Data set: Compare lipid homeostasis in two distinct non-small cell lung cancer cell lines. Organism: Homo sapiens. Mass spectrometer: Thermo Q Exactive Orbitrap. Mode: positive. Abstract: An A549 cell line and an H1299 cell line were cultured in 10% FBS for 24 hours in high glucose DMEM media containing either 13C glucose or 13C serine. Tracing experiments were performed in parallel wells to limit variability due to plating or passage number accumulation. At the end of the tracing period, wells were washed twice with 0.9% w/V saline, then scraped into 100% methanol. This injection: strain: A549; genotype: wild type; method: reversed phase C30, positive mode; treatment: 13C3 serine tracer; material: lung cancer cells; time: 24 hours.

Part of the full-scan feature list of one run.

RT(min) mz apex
25.65 677.6922 2.0e5
25.65 696.6473 1.9e5
25.65 847.6542 1.8e5
25.66 920.8645 3.9e5
25.68 484.2699 3.4e5
25.69 786.7437 2.2e5
25.73 577.9494 2.0e5
25.73 579.5351 2.0e5
25.75 922.8773 4.5e5
25.75 894.8487 4.3e5
25.75 1060.9275 3.3e5
25.75 885.7884 3.3e5
25.75 866.7146 3.0e5
25.75 911.8740 2.4e5
25.75 1106.9429 1.9e5
25.76 773.6931 2.2e5
25.77 952.8882 2.6e5
25.77 787.7478 1.9e5
25.79 1008.9644 2.9e5
25.80 847.6557 2.1e5
25.80 1036.9245 2.1e5
25.80 723.7092 1.8e5
25.82 764.6767 4.6e5
25.82 1010.9138 2.8e5
25.82 1056.9670 2.3e5
25.82 816.7176 2.2e5
25.82 770.6807 2.2e5
25.82 722.5268 2.1e5
25.82 851.6214 2.1e5
25.82 483.2717 2.0e5
25.82 418.2584 1.8e5
25.83 326.3134 2.2e5
25.83 695.6940 2.0e5
25.85 791.7346 2.2e5
25.85 996.9128 1.9e5
25.86 388.3783 5.8e5
25.86 921.7010 2.6e5
25.87 974.9109 2.2e5
25.87 643.6043 2.2e5
25.87 609.5934 1.9e5
25.87 734.6963 1.8e5
25.89 1014.9164 4.1e5
25.89 946.8808 4.0e5
25.89 606.4684 2.5e5
25.89 801.7262 1.9e5
25.92 815.7362 2.4e5
25.92 542.3381 2.0e5
25.94 777.7204 2.1e5
25.96 555.2514 2.4e5
25.96 635.4894 2.0e5
25.96 789.7258 1.9e5
25.96 1246.1632 1.8e5
25.97 283.2823 2.1e5
25.97 724.7298 2.0e5
25.97 674.5053 1.9e5
26.03 492.4044 2.2e5
26.04 647.6433 7.3e5
26.04 726.6865 7.3e5
26.04 920.8635 6.3e5
26.04 1011.9085 6.1e5
26.04 711.7163 6.0e5
26.04 1036.9242 4.6e5
26.04 1008.8959 4.2e5
26.04 1056.9649 4.1e5
26.04 791.7353 3.4e5
26.04 1034.9109 3.4e5
26.04 830.7706 3.2e5
26.04 797.6873 3.2e5
26.04 715.6342 3.0e5
26.04 812.7070 3.0e5
26.04 622.6326 2.9e5
26.04 718.6452 2.9e5
26.04 1026.9533 2.8e5
26.04 996.9145 2.8e5
26.04 789.6125 2.7e5
26.04 481.4437 2.7e5
26.04 777.7195 2.6e5
26.04 799.7387 2.6e5
26.04 548.9281 2.5e5
26.04 732.5465 2.4e5
26.04 404.3522 2.4e5
26.04 690.6413 2.3e5
26.04 330.1626 2.1e5
26.04 773.6909 2.1e5
26.04 712.6426 2.0e5
26.04 860.6887 2.0e5
26.04 615.4872 2.0e5
26.04 498.2852 1.9e5
26.04 1009.9675 1.8e5
26.04 763.7024 1.8e5
26.06 372.0575 4.4e5
26.06 742.7172 4.0e5
26.06 815.7794 2.2e5
26.07 507.3510 4.8e5
26.07 1010.9087 3.5e5
26.07 738.7442 3.3e5
26.07 895.8515 3.3e5
26.07 892.8691 3.0e5
26.07 815.7362 2.8e5
26.07 921.7002 2.5e5
